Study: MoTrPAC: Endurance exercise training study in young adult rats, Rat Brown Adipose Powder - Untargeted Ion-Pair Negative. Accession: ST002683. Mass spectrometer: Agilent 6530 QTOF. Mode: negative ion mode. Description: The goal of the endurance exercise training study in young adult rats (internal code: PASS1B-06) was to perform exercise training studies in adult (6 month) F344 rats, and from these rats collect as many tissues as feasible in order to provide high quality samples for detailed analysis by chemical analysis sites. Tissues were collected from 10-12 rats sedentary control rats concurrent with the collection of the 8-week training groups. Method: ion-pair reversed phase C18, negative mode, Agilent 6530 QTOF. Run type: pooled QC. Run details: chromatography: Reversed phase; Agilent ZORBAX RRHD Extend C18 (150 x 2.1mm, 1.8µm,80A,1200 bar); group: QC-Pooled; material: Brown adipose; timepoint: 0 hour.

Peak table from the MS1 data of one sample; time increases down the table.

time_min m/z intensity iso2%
10.62 347.150 6.4e3 -
10.62 556.059 3.2e3 -
10.62 357.007 3.1e3 -
10.64 864.092 6.0e3 24
10.64 841.092 3.4e3 -
10.64 782.131 3.3e3 -
10.64 657.096 3.2e3 -
10.64 675.095 2.3e3 -
10.64 901.093 2.1e3 -
10.66 653.113 1.0e4 -
10.66 707.076 7.9e3 -
10.66 622.991 5.9e3 -
10.66 712.068 4.9e3 -
10.66 858.103 3.5e3 -
10.66 685.988 3.3e3 -
10.66 707.969 2.8e3 -
10.66 1108.011 2.4e3 -
10.66 1086.023 2.3e3 -
10.66 729.058 2.2e3 -
10.66 681.064 2.1e3 -
10.66 848.064 2.1e3 -
10.67 709.060 9.9e3 -
10.67 836.122 9.6e3 16
10.67 826.078 5.8e3 -
10.67 822.104 3.7e3 -
10.67 823.086 3.6e3 -
10.67 786.064 3.5e3 -
10.67 731.042 2.9e3 -
10.67 810.063 2.6e3 -
10.67 686.141 2.2e3 -
10.69 933.985 1.0e4 17
10.69 909.098 6.7e3 -
10.69 443.053 2.1e3 -
10.69 512.033 2.1e3 -
10.71 976.086 3.8e3 -
10.71 651.054 3.5e3 -
10.71 421.024 2.5e3 -
10.71 517.037 2.1e3 -
10.72 495.102 6.2e3 -
10.72 1035.172 3.1e3 -
10.72 885.092 3.1e3 -
10.72 828.112 2.8e3 -
10.72 497.066 2.4e3 -
10.72 882.117 2.0e3 -
10.74 591.032 6.0e3 -
10.76 620.020 7.9e3 -
10.76 982.071 5.7e3 -
10.76 241.074 2.2e3 -
10.76 414.028 2.1e3 -
10.77 788.171 2.3e3 -
10.77 759.164 2.2e3 -
10.77 501.008 2.2e3 -
10.77 764.097 2.1e3 -
10.79 660.013 8.6e3 -
10.79 776.076 3.6e3 -
10.81 665.042 7.2e3 -
10.81 514.039 6.1e3 -
10.81 750.081 5.6e3 -
10.81 917.062 2.9e3 -
10.81 940.124 2.1e3 -
10.81 1145.027 2.1e3 -
10.82 213.964 5.0e3 -
10.82 504.944 5.0e3 -
10.82 418.111 2.7e3 -
10.84 417.119 3.4e3 -
10.86 484.028 4.8e3 -
10.86 533.025 3.0e3 -
10.86 480.115 2.8e3 -
10.87 352.969 8.7e3 -
10.87 755.074 3.8e3 -
10.87 146.966 3.4e3 -
10.87 1011.940 2.9e3 -
10.89 881.947 3.5e3 -
10.89 634.930 3.4e3 -
10.89 758.064 2.8e3 -
10.89 903.929 2.2e3 -
10.92 859.964 6.7e3 -
10.92 628.914 3.3e3 -
10.92 1094.897 2.3e3 -
10.92 713.170 2.3e3 -
10.92 933.018 2.2e3 -
10.94 528.973 8.9e3 -
10.94 1072.914 7.2e3 -
10.94 623.924 2.5e3 -
10.96 520.007 5.6e3 -
10.96 561.909 4.4e3 49
10.96 989.958 2.9e3 -
10.96 625.939 2.4e3 -
10.96 1027.000 2.3e3 -
10.96 789.453 2.2e3 -
10.96 587.980 2.2e3 -
10.97 1068.903 7.7e3 47
10.97 624.905 3.3e3 -
10.97 1159.042 3.3e3 22
10.97 264.952 3.3e3 -
10.97 1042.952 2.9e3 -
10.99 1049.984 5.1e3 -
10.99 793.930 2.7e3 -
10.99 542.989 2.6e3 -
11.01 835.042 5.2e3 -
